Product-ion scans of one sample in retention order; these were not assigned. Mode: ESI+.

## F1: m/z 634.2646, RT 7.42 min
DOMINANT at m/z 311.2955.
INTERMEDIATE at m/z 204.0306; 312.2993; 368.3517; 510.2823; 634.2652.
MINOR at m/z 142.9402; 184.0725; 369.3546; 511.2866.

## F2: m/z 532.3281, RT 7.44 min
DOMINANT at m/z 311.2958.
INTERMEDIATE at m/z 312.2996; 532.3278.
MINOR at m/z 102.0906; 146.9729; 408.3483.

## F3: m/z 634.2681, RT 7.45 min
DOMINANT at m/z 311.2956.
INTERMEDIATE at m/z 204.0327; 312.2981; 368.3553; 510.2840; 634.2651.
MINOR at m/z 142.9430; 311.2200; 511.2901; 512.2873.

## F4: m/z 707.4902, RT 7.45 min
DOMINANT at m/z 707.4919.
MINOR at m/z 184.0737; 311.2960; 504.2612; 644.0120.

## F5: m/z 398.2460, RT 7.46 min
DOMINANT at m/z 398.2456.

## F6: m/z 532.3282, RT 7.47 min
DOMINANT at m/z 311.2954.
INTERMEDIATE at m/z 312.2986; 532.3278.
MINOR at m/z 102.0916; 142.0841; 146.9722; 222.0411; 313.3005; 408.3453; 409.3441.

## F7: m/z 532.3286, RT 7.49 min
DOMINANT at m/z 311.2951.
INTERMEDIATE at m/z 312.2983; 532.3276.
MINOR at m/z 102.0918; 142.0840; 222.0418; 313.2989; 408.3468; 409.3527.

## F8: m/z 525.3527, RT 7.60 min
DOMINANT at m/z 525.3522.
MINOR at m/z 89.0620; 133.0849; 184.0773; 311.2951; 341.3066.

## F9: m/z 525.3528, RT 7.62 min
DOMINANT at m/z 525.3539.
MINOR at m/z 89.0598; 133.0868; 177.1172; 184.0761; 311.2993; 327.2026; 341.3025; 523.3329.

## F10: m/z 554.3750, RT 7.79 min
DOMINANT at m/z 554.3723.
MINOR at m/z 158.9660; 184.0729; 216.9261; 226.9569.

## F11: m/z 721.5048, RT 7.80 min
DOMINANT at m/z 184.0739; 721.5083.
MINOR at m/z 185.0742; 361.2692; 519.2587; 520.2623; 666.4861.

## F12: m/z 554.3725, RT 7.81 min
DOMINANT at m/z 554.3721.
MINOR at m/z 90.9766; 158.9659; 184.0753; 226.9511; 551.3552.

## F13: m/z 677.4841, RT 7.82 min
DOMINANT at m/z 677.4814.
MINOR at m/z 184.0738.

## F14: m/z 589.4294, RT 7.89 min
DOMINANT at m/z 589.4288.
INTERMEDIATE at m/z 311.2962.
MINOR at m/z 312.2935; 519.2634; 520.2660; 558.0196.

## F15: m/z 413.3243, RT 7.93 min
DOMINANT at m/z 413.3229.
INTERMEDIATE at m/z 311.2956.
MINOR at m/z 312.3011.

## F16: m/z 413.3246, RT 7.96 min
DOMINANT at m/z 413.3235.
INTERMEDIATE at m/z 311.2964.
MINOR at m/z 312.2997.

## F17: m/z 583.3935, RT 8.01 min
DOMINANT at m/z 583.3948.
MINOR at m/z 519.2645; 581.3263.

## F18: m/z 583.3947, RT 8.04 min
DOMINANT at m/z 583.3940.
MINOR at m/z 128.9553; 519.2632; 558.0179.

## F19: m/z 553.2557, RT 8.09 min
DOMINANT at m/z 553.2556.
MINOR at m/z 419.1827; 420.1946.

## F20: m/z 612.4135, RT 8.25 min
DOMINANT at m/z 612.4139.
MINOR at m/z 175.1353; 483.2359.

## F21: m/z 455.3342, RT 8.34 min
DOMINANT at m/z 455.3354.
MINOR at m/z 184.8895; 339.3286.

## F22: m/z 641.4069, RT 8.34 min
DOMINANT at m/z 641.4077.
INTERMEDIATE at m/z 639.3913.
MINOR at m/z 184.0748; 301.2120; 311.2975; 638.3796.

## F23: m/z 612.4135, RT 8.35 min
DOMINANT at m/z 612.4139.
MINOR at m/z 505.3321; 557.1605.

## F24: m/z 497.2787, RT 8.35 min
DOMINANT at m/z 497.2818.
INTERMEDIATE at m/z 441.2174.
MINOR at m/z 226.9540; 385.1538; 442.2234; 495.3360.

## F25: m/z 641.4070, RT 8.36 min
DOMINANT at m/z 641.4073.
INTERMEDIATE at m/z 639.3929.
MINOR at m/z 301.2148; 519.2586; 638.3454; 638.3948.

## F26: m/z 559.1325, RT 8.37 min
DOMINANT at m/z 301.2128.
INTERMEDIATE at m/z 302.2174; 519.2612; 559.1312.
MINOR at m/z 224.0634; 287.0068; 301.1660; 357.0686; 520.2748; 556.3230.

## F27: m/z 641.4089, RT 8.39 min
DOMINANT at m/z 641.4077.
INTERMEDIATE at m/z 639.3912.
MINOR at m/z 311.2950; 638.3834.

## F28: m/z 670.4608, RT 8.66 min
DOMINANT at m/z 670.4593.
MINOR at m/z 226.9547.

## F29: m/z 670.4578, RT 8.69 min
DOMINANT at m/z 670.4594.
MINOR at m/z 184.0744; 447.2958; 622.0258; 667.4184.

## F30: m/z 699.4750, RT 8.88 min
DOMINANT at m/z 311.2952; 699.4793.
INTERMEDIATE at m/z 184.0743; 312.2995; 696.6479.
MINOR at m/z 158.9651; 226.9521; 313.3002; 362.9277; 697.6558.

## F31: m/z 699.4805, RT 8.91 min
DOMINANT at m/z 311.2952; 699.4781.
MINOR at m/z 184.0735; 312.2979; 313.2970; 319.2257; 505.3361; 563.3781; 696.6525; 697.6493.

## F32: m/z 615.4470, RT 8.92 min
DOMINANT at m/z 329.2440; 615.4447.
INTERMEDIATE at m/z 330.2447.
MINOR at m/z 331.2570; 557.1600; 613.3640.

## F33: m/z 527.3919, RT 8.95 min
DOMINANT at m/z 527.3928.
MINOR at m/z 184.8904; 252.8772.

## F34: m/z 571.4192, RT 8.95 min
DOMINANT at m/z 571.4177.
MINOR at m/z 184.8925.

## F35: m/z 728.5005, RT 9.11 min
DOMINANT at m/z 728.4996.
MINOR at m/z 184.0751; 203.1896; 226.9528; 252.8787; 320.8643; 361.2761; 362.2771; 388.8515; 666.4861.

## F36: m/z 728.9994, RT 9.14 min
DOMINANT at m/z 729.0011.
MINOR at m/z 158.9676; 184.0729; 226.9532; 252.8799; 320.8674; 361.2759; 388.8462; 585.5247; 727.4914.

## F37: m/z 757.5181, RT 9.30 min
DOMINANT at m/z 184.0742; 757.5230.
MINOR at m/z 146.9837; 185.0735; 216.9201; 226.9530; 352.8000; 352.8978; 697.4675; 754.5463.

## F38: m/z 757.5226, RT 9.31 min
DOMINANT at m/z 184.0743; 757.5222.
MINOR at m/z 146.9840; 158.9648; 185.0729; 216.9230; 226.9527; 505.3416; 577.5115; 754.5285.

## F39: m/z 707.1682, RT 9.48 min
DOMINANT at m/z 184.0745; 707.1692.
MINOR at m/z 90.9777; 223.0653; 226.9540; 355.0721; 356.0699; 357.0671; 703.4690; 704.4796.

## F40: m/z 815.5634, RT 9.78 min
DOMINANT at m/z 184.0730; 815.5663.
INTERMEDIATE at m/z 207.9986; 812.5237; 813.5232.
MINOR at m/z 164.0091; 226.9530; 627.5363; 628.5423; 629.5482.

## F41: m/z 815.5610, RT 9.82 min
DOMINANT at m/z 184.0748; 815.5606.
INTERMEDIATE at m/z 207.9995; 226.9513; 812.5238; 813.5296.
MINOR at m/z 341.3083; 627.5394; 628.5402; 629.5391.

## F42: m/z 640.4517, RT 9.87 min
DOMINANT at m/z 640.4474.
MINOR at m/z 129.9876; 158.9623; 216.9222; 226.9511; 243.9435; 252.8768; 265.9632; 603.4149.

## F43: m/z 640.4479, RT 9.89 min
DOMINANT at m/z 640.4475.
MINOR at m/z 90.9766; 129.9859; 145.1009; 158.9666; 200.9514; 216.9238; 226.9540; 265.9636.

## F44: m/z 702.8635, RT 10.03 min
DOMINANT at m/z 226.9527.
INTERMEDIATE at m/z 158.9656.
MINOR at m/z 90.9764; 184.0756; 216.9219; 226.9102; 294.9403; 362.9267; 430.9212; 620.5166.

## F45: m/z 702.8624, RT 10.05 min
DOMINANT at m/z 226.9520.
INTERMEDIATE at m/z 158.9644.
MINOR at m/z 90.9770; 129.9891; 184.0726; 265.9622; 294.9408; 362.9248; 430.9180; 620.5226.

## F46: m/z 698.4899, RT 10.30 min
DOMINANT at m/z 226.9525; 698.4895.
INTERMEDIATE at m/z 90.9782; 158.9650; 311.2964.
MINOR at m/z 216.9257; 265.9639; 294.9428; 312.2982; 362.9265.

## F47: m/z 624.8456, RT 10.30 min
DOMINANT at m/z 622.0292.
INTERMEDIATE at m/z 623.0318.
MINOR at m/z 216.9226; 226.9517; 393.9714; 413.9765; 475.9936; 477.9893; 540.0065; 558.0165.

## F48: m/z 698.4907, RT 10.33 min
DOMINANT at m/z 226.9522; 698.4904.
INTERMEDIATE at m/z 158.9647.
MINOR at m/z 90.9758; 129.9909; 216.9255; 218.9245; 311.2946; 362.9203; 696.6564.

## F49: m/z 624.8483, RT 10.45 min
DOMINANT at m/z 622.0297.
INTERMEDIATE at m/z 623.0328.
MINOR at m/z 216.9236; 226.9530; 393.9708; 455.9880; 475.9932; 477.9915; 540.0057; 558.0175.

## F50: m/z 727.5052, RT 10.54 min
DOMINANT at m/z 727.5110.
INTERMEDIATE at m/z 158.9662; 216.9239; 226.9523; 265.9630.
MINOR at m/z 90.9786; 129.9895; 218.9209; 252.8793; 685.4460.

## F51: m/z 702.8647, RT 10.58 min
DOMINANT at m/z 226.9516.
INTERMEDIATE at m/z 158.9651; 362.9286.
MINOR at m/z 90.9763; 129.9877; 216.9255; 227.9556; 265.9625; 294.9364; 430.9152.

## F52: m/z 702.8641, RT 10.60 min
DOMINANT at m/z 226.9519.
INTERMEDIATE at m/z 158.9652.
MINOR at m/z 90.9767; 129.9894; 216.9218; 227.9489; 265.9643; 294.9385; 362.9275; 430.9131.

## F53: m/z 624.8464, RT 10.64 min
DOMINANT at m/z 622.0295.
INTERMEDIATE at m/z 623.0323.
MINOR at m/z 158.9639; 216.9236; 226.9512; 475.9937; 477.9899; 540.0057; 541.0109; 558.0187.

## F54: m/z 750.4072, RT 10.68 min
DOMINANT at m/z 709.3799; 711.3806.
INTERMEDIATE at m/z 710.3851.
MINOR at m/z 158.9647; 216.9220; 226.9530; 243.9420; 410.8527; 712.3813; 713.3886.

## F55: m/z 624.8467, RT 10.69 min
DOMINANT at m/z 622.0297.
INTERMEDIATE at m/z 623.0316.
MINOR at m/z 158.9651; 216.9254; 226.9517; 393.9725; 475.9945; 477.9896; 540.0060; 558.0164.

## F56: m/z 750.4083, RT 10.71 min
DOMINANT at m/z 709.3812; 710.3852; 711.3807.
INTERMEDIATE at m/z 712.3838.
MINOR at m/z 158.9648; 216.9228; 226.9511; 265.9586; 693.3545; 713.3865.

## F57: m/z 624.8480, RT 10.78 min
DOMINANT at m/z 622.0293.
INTERMEDIATE at m/z 623.0320.
MINOR at m/z 158.9645; 216.9238; 226.9530; 455.9847; 475.9969; 477.9904; 540.0071; 558.0187.

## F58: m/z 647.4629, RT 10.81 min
DOMINANT at m/z 647.4580.
INTERMEDIATE at m/z 226.9517.
MINOR at m/z 129.9881; 158.9646; 216.9215; 265.9639; 291.1174; 304.9752; 347.1823; 441.2914.

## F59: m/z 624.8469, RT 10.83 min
DOMINANT at m/z 622.0294.
INTERMEDIATE at m/z 623.0309.
MINOR at m/z 158.9636; 216.9230; 226.9525; 393.9709; 475.9954; 477.9898; 540.0057; 558.0164.

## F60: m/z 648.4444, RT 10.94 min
DOMINANT at m/z 648.4415.
INTERMEDIATE at m/z 158.9644; 226.9519.
MINOR at m/z 90.9768; 129.9883; 200.9525; 216.9247; 242.9266; 243.9427.

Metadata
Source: Mus musculus
MS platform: impact
Preparation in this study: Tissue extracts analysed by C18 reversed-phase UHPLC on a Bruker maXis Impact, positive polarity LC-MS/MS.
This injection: method: C18 RP-UHPLC positive maXis Impact; material: cervix
Tags: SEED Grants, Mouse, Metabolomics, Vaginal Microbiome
